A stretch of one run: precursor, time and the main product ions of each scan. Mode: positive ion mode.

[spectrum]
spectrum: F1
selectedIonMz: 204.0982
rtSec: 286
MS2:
86.0599:0.380 86.0688:0.212 90.9519:0.204 98.0840:0.161 100.0373:0.168 101.0196:0.212 101.0396:0.146 105.9574:0.204 112.0397:0.190 112.0745:0.314
118.9402:0.569 118.9769:0.139 135.0908:0.153 140.0595:0.234 140.0707:1.000 140.1063:0.745 143.0311:0.190 149.0244:0.139 154.0824:0.277 166.9957:0.226
167.0867:0.175 168.0654:0.401 181.9513:0.161 184.0947:0.197 186.1108:0.365 191.0360:0.161 191.9893:0.212 202.0815:0.234

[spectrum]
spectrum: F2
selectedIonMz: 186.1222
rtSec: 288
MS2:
77.0394:0.130 84.0499:0.192 91.0541:0.109 104.0515:0.093 105.0549:0.135 113.0352:0.130 114.1430:0.047 116.9684:0.280 118.9419:0.119 120.0799:0.109
123.0487:0.041 124.0760:0.482 132.9624:0.098 140.0734:0.155 140.1064:1.000 141.1116:0.347 144.9065:0.052 145.0724:0.104 148.9609:0.161 149.1010:0.176
150.9949:0.073 152.0766:0.155 154.9711:0.140 161.0884:0.073 172.0582:0.150 172.9529:0.052

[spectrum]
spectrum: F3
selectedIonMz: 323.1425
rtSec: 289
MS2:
91.0556:0.527 99.0552:0.456 105.0706:0.684 107.0665:0.527 116.0678:0.439 118.0520:0.527 132.0443:0.491 132.0802:1.000 134.0714:0.509 138.0587:0.667
141.0425:0.544 142.0588:0.684 144.0894:0.439 152.1257:0.474 157.0744:0.474 164.0356:0.491 166.9680:0.474 170.0640:0.474 176.0813:0.491 180.1469:0.632
182.0979:0.684 186.1108:0.579 187.0769:0.860 188.9871:0.509 220.9974:0.509 235.1771:0.456 257.0891:0.527 265.0758:0.456

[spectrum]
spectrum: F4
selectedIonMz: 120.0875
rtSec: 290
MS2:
91.0532:0.216 92.0565:0.062 93.0699:0.089 102.0475:0.095 103.0529:1.000 104.0565:0.193 118.0644:0.060 118.0860:0.159

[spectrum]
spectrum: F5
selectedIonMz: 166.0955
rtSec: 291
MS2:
91.0539:0.104 103.0540:0.307 104.0569:0.043 120.0808:1.000 121.0835:0.152

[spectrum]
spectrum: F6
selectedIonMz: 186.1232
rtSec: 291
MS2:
79.0530:0.101 87.0436:0.340 96.8779:0.101 105.0470:0.181 113.9615:0.112 114.9671:0.170 116.9667:0.165 119.0805:0.165 124.0765:0.138 124.0867:0.170
130.0675:0.154 130.9682:0.245 131.1329:0.074 140.1058:1.000 142.8554:0.048 147.0260:0.080 148.9590:0.144 148.9814:0.128 156.0707:0.149 159.0896:0.154
170.0999:0.133 171.0736:0.176

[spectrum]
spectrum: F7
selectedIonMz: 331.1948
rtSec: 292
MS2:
103.0529:0.136 120.0802:1.000 121.0823:0.064 166.0852:0.843 167.0892:0.104 185.1075:0.065 186.1150:0.060

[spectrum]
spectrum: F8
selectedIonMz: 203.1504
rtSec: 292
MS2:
98.0580:0.131 101.0580:0.046 112.0834:0.054 112.9880:0.046 113.9615:0.062 115.0508:0.079 118.0819:0.067 118.0919:0.075 118.9435:0.062 120.9723:0.062
131.9722:0.048 132.9659:0.050 136.9494:0.048 138.0048:0.054 139.0931:0.054 140.1059:1.000 140.1295:0.054 141.1102:0.116 143.0110:0.079 153.1034:0.048
158.9814:0.050 159.9674:0.064 162.9668:0.062 172.9790:0.048 176.9824:0.046 184.0054:0.058 186.1115:0.435 187.1125:0.048

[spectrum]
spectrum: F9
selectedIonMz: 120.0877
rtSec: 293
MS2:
91.0541:0.256 93.0701:0.109 102.0477:0.050 103.0544:1.000 104.0572:0.141

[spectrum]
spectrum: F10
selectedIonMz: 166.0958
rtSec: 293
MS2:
91.0540:0.076 93.0694:0.046 103.0540:0.332 120.0808:1.000 121.0836:0.156

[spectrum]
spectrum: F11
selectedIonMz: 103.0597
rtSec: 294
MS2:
79.0544:0.301 81.0352:1.000 85.0041:0.398 88.0226:0.374

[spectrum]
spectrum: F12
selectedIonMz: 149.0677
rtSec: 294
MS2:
79.0523:0.210 80.0566:0.070 91.0571:0.208 93.0693:0.151 103.0532:1.000 104.0569:0.116 105.0800:0.066 108.0540:0.054 108.0636:0.052 121.0261:0.058
121.0666:0.087 131.0558:0.066 144.1244:0.064

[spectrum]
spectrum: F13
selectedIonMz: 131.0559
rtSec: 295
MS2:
103.0536:1.000 103.0671:0.129 104.0568:0.104

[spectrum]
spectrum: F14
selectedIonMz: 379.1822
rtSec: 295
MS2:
113.0029:0.060 120.0759:0.072 120.0832:0.056 121.0758:0.184 121.0942:0.057 130.0476:0.052 152.0573:1.000 153.0371:0.065 153.0574:0.128 166.0840:0.117
197.0940:0.064 215.1005:0.183 233.0777:0.047 233.0994:0.045 249.0941:0.041 250.1150:0.127 273.1320:0.045

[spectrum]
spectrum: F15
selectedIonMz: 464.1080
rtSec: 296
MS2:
136.0624:0.076 148.0639:0.053 162.0770:0.243 163.0795:0.048 188.0549:0.092 192.0504:0.158 206.0655:0.047 234.0583:0.074 252.0721:1.000 252.1000:0.042
252.1074:0.041 253.0732:0.086

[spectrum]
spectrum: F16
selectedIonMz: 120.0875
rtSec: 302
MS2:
72.9369:0.209 88.0527:0.254 91.0395:0.090 91.0530:0.403 91.0687:0.216 93.0295:0.082 93.0679:0.209 94.0199:0.164 97.0497:0.276 102.0453:0.187
103.0529:1.000 103.0654:0.179 104.0574:0.388 105.0376:0.269 105.0517:0.276 113.9648:0.216 118.0859:0.694 118.0953:0.149

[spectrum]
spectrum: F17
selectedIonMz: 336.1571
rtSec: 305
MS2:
89.0380:0.190 93.0472:0.190 102.0926:0.317 121.1255:0.204 131.0821:0.204 131.9863:0.204 136.0622:0.373 144.0803:0.232 147.0742:0.204 151.0947:0.211
166.0553:0.190 170.0979:0.190 172.9307:0.232 192.9110:0.204 213.0572:0.204 231.7388:0.260 233.0744:1.000 234.0733:0.296 252.0868:0.190 276.8735:0.211
277.0110:0.197 292.1217:0.190 292.1367:0.528 292.1484:0.901 292.1714:0.211 302.1061:0.190 304.1130:0.232 322.9468:0.197

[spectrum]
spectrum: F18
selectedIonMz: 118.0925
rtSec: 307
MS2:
91.0541:0.781 95.0245:0.312 100.8965:0.375 102.9318:0.844 103.0561:0.968 105.0470:1.000

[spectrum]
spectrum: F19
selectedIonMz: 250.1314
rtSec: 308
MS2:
83.0731:0.270 84.0442:0.460 93.0738:0.214 104.0562:0.222 119.0387:0.222 121.0800:0.428 122.0387:0.222 127.0543:0.238 132.0689:0.278 137.0604:0.286
141.1007:0.310 144.0747:0.222 149.0749:0.222 149.0917:0.333 157.0793:0.452 173.0676:0.286 178.1287:0.214 180.0380:0.246 187.0915:0.278 193.0863:1.000
193.1014:0.437 195.0837:0.262 203.0990:0.333 203.1121:0.222 204.9422:0.222 209.9582:0.230 211.9682:0.238 214.1042:0.254

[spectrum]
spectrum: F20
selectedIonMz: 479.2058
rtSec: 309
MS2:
118.0853:0.112 152.0672:0.120 156.0420:0.171 184.1425:0.151 185.0732:0.182 198.0799:0.128 210.1024:0.124 223.0434:0.112 227.1143:0.186 230.0825:0.155
263.1056:0.120 269.1238:0.120 286.8526:0.128 305.0962:0.132 308.1332:0.198 308.1601:0.120 309.1313:0.260 351.0570:0.132 361.9098:0.124 362.9911:0.128
397.0259:0.128 404.1094:0.155 417.1250:0.128 417.1743:1.000 417.2159:0.194 418.0173:0.174 418.1791:0.349 464.1132:0.116

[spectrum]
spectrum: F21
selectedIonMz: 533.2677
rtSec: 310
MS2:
130.0519:0.130 137.0782:0.130 167.0867:0.196 181.0882:0.106 211.0855:0.234 211.1057:0.115 212.0925:0.289 212.1058:0.214 223.0800:0.115 223.1097:0.102
224.0922:0.196 225.1053:0.110 240.1196:0.170 241.0988:0.324 241.1200:0.221 248.1069:0.084 258.1086:0.110 258.1228:0.316 270.1233:0.108 296.1307:0.141
326.1543:0.119 327.1584:0.084 368.1717:0.230 369.1558:0.216 386.1781:0.258 493.2552:0.091 515.2250:1.000 515.2612:0.115

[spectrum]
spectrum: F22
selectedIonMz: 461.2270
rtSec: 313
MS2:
130.0634:0.108 162.0765:0.137 185.1072:0.104 186.1183:0.094 187.1236:0.626 188.0562:0.108 200.1290:0.112 208.0584:0.131 212.1304:0.161 212.1349:0.175
213.1370:0.771 214.1386:0.118 227.0764:0.106 244.1251:0.088 250.1147:0.184 252.0659:0.380 266.9784:0.076 271.1467:0.104 299.1300:0.102 314.1125:0.110
317.1432:0.423 318.1095:0.088 333.1536:0.090 345.1262:0.120 416.1597:0.157 416.1860:0.120 417.2132:1.000 418.2168:0.251

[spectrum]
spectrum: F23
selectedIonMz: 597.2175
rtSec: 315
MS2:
97.0256:0.286 121.0741:0.464 129.0993:0.509 136.0592:1.000 166.0494:0.312 166.0679:0.330 167.0847:0.277 189.0313:0.312 224.0894:0.268 256.1058:0.312
259.0121:0.330 283.0952:0.286 289.1986:0.339 295.2251:0.277 348.0645:0.500 349.0728:0.393 381.0510:0.286 381.1945:0.303 394.9392:0.277 407.9714:0.268
437.1794:0.277 482.9502:0.295 485.5609:0.357 498.0333:0.295 507.6172:0.322 509.0047:0.295 572.1833:0.322 595.2498:0.322

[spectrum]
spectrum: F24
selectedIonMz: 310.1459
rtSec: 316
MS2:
89.0409:0.266 91.0550:0.285 110.0715:0.159 116.0425:0.440 120.0489:0.266 124.0782:0.155 125.0606:0.155 132.0830:0.169 144.0433:0.213 147.0669:0.198
147.0779:0.174 159.0760:0.184 161.0670:0.324 162.0538:0.889 162.0711:0.174 162.0808:0.275 163.0593:1.000 179.0847:0.271 195.0965:0.174 216.1159:0.159
218.0669:0.159 226.0645:0.159 230.9983:0.164 232.1136:0.266 245.0996:0.382 257.0498:0.174 265.1306:0.164 292.1021:0.184

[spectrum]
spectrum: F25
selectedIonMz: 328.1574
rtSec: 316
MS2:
85.0282:0.053 87.0322:0.051 91.0561:0.085 99.0460:0.052 105.0706:0.094 117.0595:0.049 120.0805:0.115 121.0774:0.046 127.0378:0.052 130.0640:0.047
132.0797:0.075 133.0833:0.070 161.0771:0.050 166.0858:0.206 178.0857:0.262 218.1148:0.040 244.1019:0.047 246.1091:0.069 247.0543:0.044 250.1145:0.048
264.1252:0.435 265.1233:0.147 292.1172:0.569 292.1830:0.049 293.1127:0.049 310.1254:1.000 311.1253:0.083 326.1602:0.071

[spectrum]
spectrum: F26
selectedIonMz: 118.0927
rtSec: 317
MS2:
78.8979:0.189 90.9008:0.487 91.0541:0.784 92.0531:0.892 99.0110:1.000 105.0423:0.784 105.8802:0.162 113.9615:0.784

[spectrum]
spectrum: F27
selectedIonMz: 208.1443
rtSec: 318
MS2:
91.0527:0.135 95.0633:0.125 103.0545:0.091 104.0499:0.106 105.0721:0.139 107.0467:0.418 108.0826:0.111 112.0980:0.130 120.0832:0.159 121.0767:0.115
121.9711:0.130 125.0093:0.130 131.0470:0.120 131.0628:0.106 135.0854:0.154 135.9408:0.111 136.0712:0.120 136.9529:0.111 144.0472:0.106 149.0244:0.111
149.0337:0.130 149.0608:1.000 156.9075:0.072 159.0915:0.091 162.0925:0.115 165.0394:0.303 166.9640:0.154 192.0954:0.106

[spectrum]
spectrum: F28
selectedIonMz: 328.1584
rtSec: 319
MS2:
88.0441:0.079 91.0547:0.211 97.0400:0.095 102.0515:0.079 103.0522:0.160 105.0683:0.144 120.0808:0.101 127.0411:0.166 130.0483:0.120 132.0830:0.132
156.0726:0.079 166.0870:0.531 178.0840:0.083 204.9454:0.079 244.0975:0.103 246.0937:0.099 246.1109:0.093 264.1222:0.310 264.1395:0.130 282.1270:0.150
292.1189:0.939 292.1410:0.083 293.1168:0.091 294.1234:0.112 310.1285:1.000 310.1689:0.166 311.1295:0.205 326.1579:0.205

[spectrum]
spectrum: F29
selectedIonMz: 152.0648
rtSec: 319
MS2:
92.0634:0.490 101.9510:0.673 105.0690:0.367 110.0324:0.857 110.0410:0.714 135.0321:1.000 142.1172:0.449 149.9396:0.469

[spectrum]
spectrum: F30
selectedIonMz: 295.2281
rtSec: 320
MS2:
95.0600:0.114 96.0164:0.052 103.0561:0.056 106.0867:0.058 109.0461:0.058 129.0683:0.093 135.0227:0.110 137.0703:0.119 139.0859:0.052 148.0673:0.052
148.0766:0.063 149.0711:0.067 152.0583:1.000 153.0391:0.330 163.0880:0.058 175.1117:0.058 182.1298:0.086 185.1139:0.067 193.1769:0.071 196.0920:0.056
224.1330:0.102 236.1826:0.164 251.1374:0.060 255.0583:0.074 266.0637:0.058 278.1825:0.222 279.1799:0.069 284.1496:0.067

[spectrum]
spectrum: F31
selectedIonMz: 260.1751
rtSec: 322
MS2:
83.0606:0.550 84.0426:0.537 100.0771:0.221 108.0683:0.275 122.0708:0.302 130.0500:0.228 135.0623:0.269 135.9450:0.416 139.0826:0.356 141.9614:0.228
148.9777:0.221 153.9537:0.369 158.9776:0.295 169.1350:0.242 170.0823:0.335 176.9815:0.893 179.0010:0.376 182.0876:0.282 183.0804:0.221 187.0873:0.221
194.9939:0.282 197.0751:0.242 197.1241:0.846 198.1316:0.228 200.0215:0.275 242.1458:1.000 242.1569:0.497 257.1701:0.221

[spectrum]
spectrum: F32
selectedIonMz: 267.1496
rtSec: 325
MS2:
78.9442:0.172 84.0433:0.425 91.0534:0.290 92.0663:0.167 92.0737:0.156 118.0819:0.156 119.0838:0.177 120.0429:0.167 120.0798:0.183 121.0787:0.398
130.0474:0.667 130.0658:0.172 131.0663:0.188 136.0584:0.231 136.0748:1.000 136.0944:0.156 138.0767:0.161 140.0694:0.425 145.0966:0.919 153.0769:0.183
163.0863:0.231 183.0793:0.226 208.0395:0.161 232.1024:0.177 250.0445:0.167 250.1025:0.538 250.1147:0.177 256.0127:0.215

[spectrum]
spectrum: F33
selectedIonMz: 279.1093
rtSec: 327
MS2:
91.0534:0.138 95.0501:0.188 114.0661:0.116 118.9403:0.185 135.9447:0.188 136.9530:0.179 142.0543:0.144 149.0236:1.000 153.9533:0.498 158.0775:0.112
158.9738:0.284 160.9887:0.108 173.0431:0.142 173.0504:0.181 176.9836:0.765 177.9878:0.116 178.9950:0.237 194.9968:0.297 195.0050:0.224 196.0039:0.134
197.0084:0.138 202.9945:0.291 203.0794:0.194 205.0149:0.235 212.1124:0.110 219.0601:0.244 250.1001:0.136 262.1078:0.116

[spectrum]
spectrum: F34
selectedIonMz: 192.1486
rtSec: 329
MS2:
77.0380:0.047 79.0541:0.139 89.0357:0.063 90.0468:0.074 103.0545:0.118 105.0695:0.811 106.0702:0.076 133.0648:1.000 134.0684:0.083 135.0431:0.173

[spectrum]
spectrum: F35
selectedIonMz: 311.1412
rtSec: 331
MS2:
84.0428:0.243 91.0624:0.195 95.0486:0.584 119.0495:0.261 129.1057:0.159 136.0761:0.478 160.0797:0.146 161.1039:0.137 163.0900:0.150 165.0553:1.000
169.0773:0.137 182.0761:0.345 182.0852:0.305 183.0794:0.212 183.0887:0.137 195.1104:0.248 200.0518:0.155 202.0814:0.212 212.0886:0.146 222.9771:0.142
226.8916:0.155 237.8845:0.146 248.0901:0.270 261.1204:0.142 272.0448:0.177 283.1570:0.150 294.0979:0.208 297.1299:0.150

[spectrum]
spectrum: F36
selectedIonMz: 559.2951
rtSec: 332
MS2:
121.0751:0.365 121.0872:0.074 187.0852:0.072 232.1047:0.274 232.1226:0.065 238.1168:0.081 250.1174:1.000 251.1216:0.084 310.1522:0.572 310.1764:0.057
311.1440:0.072

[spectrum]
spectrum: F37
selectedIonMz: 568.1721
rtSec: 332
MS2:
84.0765:0.083 110.0693:0.065 130.0491:0.110 160.0087:0.106 170.0276:0.119 177.0325:0.696 181.0579:0.077 187.0845:0.137 197.0374:0.065 210.1120:0.083
215.0477:0.105 215.0674:0.081 227.0506:0.078 231.0384:0.102 231.0518:0.125 235.0202:0.148 245.0602:0.100 246.0968:0.076 250.1119:0.070 288.0632:0.090
306.0739:0.215 369.1638:0.166 421.0643:0.067 421.0850:0.342 422.0942:0.068 550.1268:1.000 551.1329:0.221 552.1224:0.188

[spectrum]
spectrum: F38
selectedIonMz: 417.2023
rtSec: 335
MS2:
91.0541:0.352 106.0709:0.363 136.0497:0.352 144.0564:0.363 147.0706:0.637 148.0784:0.417 157.0757:1.000 173.1260:0.363 175.1198:0.363 191.1080:0.461
202.0945:0.352 205.0639:0.571 219.0731:0.923 221.0634:0.396 229.0040:0.352 232.1082:0.527 244.0175:0.450 257.1112:0.374 273.0734:0.363 276.0996:0.396
284.1000:0.527 288.1464:0.516 295.1225:0.385 303.1926:0.385 311.6661:0.363 314.9176:0.439 320.1769:0.374 407.6560:0.396

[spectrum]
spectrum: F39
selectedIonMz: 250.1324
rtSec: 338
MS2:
84.0442:0.141 91.0552:0.127 104.0499:0.124 106.0636:0.108 115.0533:0.049 118.0647:0.052 121.0766:1.000 121.0971:0.043 122.0794:0.087 130.0405:0.040
130.0494:0.047 159.0924:0.094 186.0980:0.049 187.0869:0.169 188.0932:0.059 193.0848:0.077 209.0918:0.045 224.1192:0.067 232.1076:0.585 232.1331:0.048
233.0907:0.292 233.1274:0.047

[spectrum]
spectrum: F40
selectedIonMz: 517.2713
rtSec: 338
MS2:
121.0755:0.405 187.0872:0.067 232.1076:0.262 233.0897:0.077 250.1181:1.000 251.1218:0.139

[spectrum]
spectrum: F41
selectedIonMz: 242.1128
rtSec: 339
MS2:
99.0491:0.448 116.0942:0.507 116.9866:0.507 128.0710:0.418 131.9699:0.448 132.0795:0.448 135.0445:0.433 138.1127:0.388 148.0989:0.403 159.9867:0.642
161.8217:0.418 169.0991:0.478 171.0626:0.716 171.1137:0.597 175.0691:0.537 176.0912:1.000 177.0536:0.418 177.9806:0.761 178.0838:0.478 178.0960:0.448
180.0832:0.463 194.1291:0.418 198.0705:0.701 202.0988:0.433 214.1692:0.552 215.0573:0.478 225.1536:0.895 231.0216:0.433

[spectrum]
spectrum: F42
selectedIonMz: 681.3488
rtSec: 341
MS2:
121.0761:0.274 122.0804:0.042 187.0837:0.045 232.1080:0.377 233.1055:0.079 250.1177:1.000 250.1498:0.123 251.1201:0.187 432.1958:0.373 433.2009:0.056
499.2261:0.126

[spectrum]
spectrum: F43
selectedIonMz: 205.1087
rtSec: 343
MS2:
83.0626:0.215 84.0386:0.166 86.0574:0.171 86.9630:0.182 90.0475:0.166 91.0556:0.155 92.0590:0.166 93.0782:0.144 106.0268:0.110 106.9794:0.166
130.0640:0.127 132.0408:0.177 132.0548:0.166 136.9691:0.144 143.0348:0.138 143.0622:0.155 145.0742:0.182 145.0853:0.177 147.0816:0.149 149.0188:0.182
149.0569:0.304 152.9671:0.144 157.0820:0.171 159.0943:0.845 162.0769:0.116 175.0833:0.116 187.0907:1.000 203.1077:0.138

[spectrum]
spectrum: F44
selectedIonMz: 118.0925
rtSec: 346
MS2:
72.9343:0.408 87.0023:1.000 99.9439:0.237 102.0608:0.342 106.9398:0.263 107.9570:0.276

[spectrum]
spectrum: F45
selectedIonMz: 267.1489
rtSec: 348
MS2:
84.0436:0.129 91.0534:0.066 93.0693:0.065 103.0544:0.128 121.0643:1.000 122.0680:0.125 130.0498:0.235 138.0908:0.170 221.1277:0.129 250.1076:0.303
250.1350:0.041 251.1083:0.056

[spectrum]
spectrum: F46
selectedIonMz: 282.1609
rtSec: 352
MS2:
84.0439:0.168 91.0545:0.129 94.0412:0.079 94.0499:0.083 94.0642:0.061 106.0647:0.162 109.0648:0.207 120.0437:0.137 121.0493:0.098 121.0757:1.000
121.0887:0.161 122.0751:0.128 130.0500:0.046 136.0769:0.361 136.0900:0.050 137.0798:0.056 145.0782:0.050 149.0250:0.077 153.9563:0.146 158.0842:0.075
186.0986:0.050 232.1075:0.614 233.0924:0.150 233.1077:0.177 250.1132:0.127 250.1249:0.075 251.1516:0.050 280.0907:0.065

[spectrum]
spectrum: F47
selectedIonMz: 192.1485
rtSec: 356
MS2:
77.0393:0.062 79.0530:0.072 89.0379:0.146 90.0446:0.074 91.0527:0.062 94.0406:0.062 103.0532:0.141 104.0624:0.060 105.0702:0.897 106.0749:0.096
107.0440:0.230 107.0633:0.077 118.0404:0.067 122.0319:0.062 122.0404:0.079 126.0882:0.079 133.0630:1.000 134.0698:0.288 135.0420:0.384 138.0641:0.101
144.1004:0.060 146.0615:0.146 146.0956:0.074 150.0146:0.074 150.0652:0.070 161.0010:0.065 165.0095:0.067 190.0956:0.098

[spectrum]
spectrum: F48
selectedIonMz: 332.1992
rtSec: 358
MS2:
91.0545:0.285 118.0854:0.402 121.0741:0.279 124.0758:0.218 130.0762:0.179 140.1072:0.631 152.0747:0.212 155.0511:0.190 172.0943:0.201 182.0689:0.184
184.0469:0.179 185.0695:0.251 186.1145:1.000 187.0839:0.279 187.1103:0.212 187.1208:0.184 203.1374:0.492 213.0523:0.279 216.1181:0.190 219.1443:0.229
221.0224:0.201 229.0782:0.218 235.1277:0.240 247.0807:0.184 254.1692:0.179 263.1353:0.190 271.0786:0.229 292.8311:0.224

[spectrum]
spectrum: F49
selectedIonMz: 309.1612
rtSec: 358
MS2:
103.0529:0.859 104.0546:0.609 110.0731:0.813 115.9425:0.469 120.0798:0.938 122.0556:0.531 127.0353:0.547 137.0694:0.547 150.0821:0.469 152.9273:0.516
158.0717:0.531 158.0948:0.531 165.0586:0.485 176.1402:0.500 177.0984:0.500 187.0329:0.594 196.0908:0.719 204.9400:0.547 209.9804:0.563 213.9766:0.500
219.0990:0.531 221.0882:1.000 232.0698:0.485 256.0053:0.531 263.0509:0.547 268.2029:0.500 276.8719:0.703 276.8938:0.563

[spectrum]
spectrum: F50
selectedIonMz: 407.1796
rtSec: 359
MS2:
120.0805:0.352 121.0738:1.000 130.0588:0.314 145.0750:0.333 151.0307:0.324 153.1015:0.333 159.0895:0.362 161.1059:0.305 176.0824:0.600 197.0772:0.343
200.0865:0.305 202.0509:0.324 214.0885:0.314 216.9945:0.305 224.9766:0.533 226.0277:0.324 247.0663:0.305 250.1195:0.847 261.0843:0.752 267.0634:0.352
285.1076:0.552 298.1149:0.362 299.1201:0.324 304.1289:0.314 310.1534:0.438 341.0786:0.314 341.1889:0.352 355.1820:0.381

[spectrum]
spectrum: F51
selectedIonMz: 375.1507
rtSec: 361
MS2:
96.0434:0.329 99.0536:0.247 104.0515:0.212 106.0671:0.411 106.0756:0.240 121.0758:0.363 138.0731:0.260 141.0988:0.425 155.0587:0.212 165.9626:0.212
182.0483:0.226 184.0947:0.226 204.0731:0.212 220.0857:0.274 221.0816:0.219 224.1123:0.226 225.0943:0.240 229.0630:1.000 230.1011:0.247 232.1077:0.349
244.0928:0.363 245.9991:0.260 246.1384:0.274 248.1044:0.267 260.2083:0.233 323.9516:0.226 358.1570:0.219 358.1859:0.219
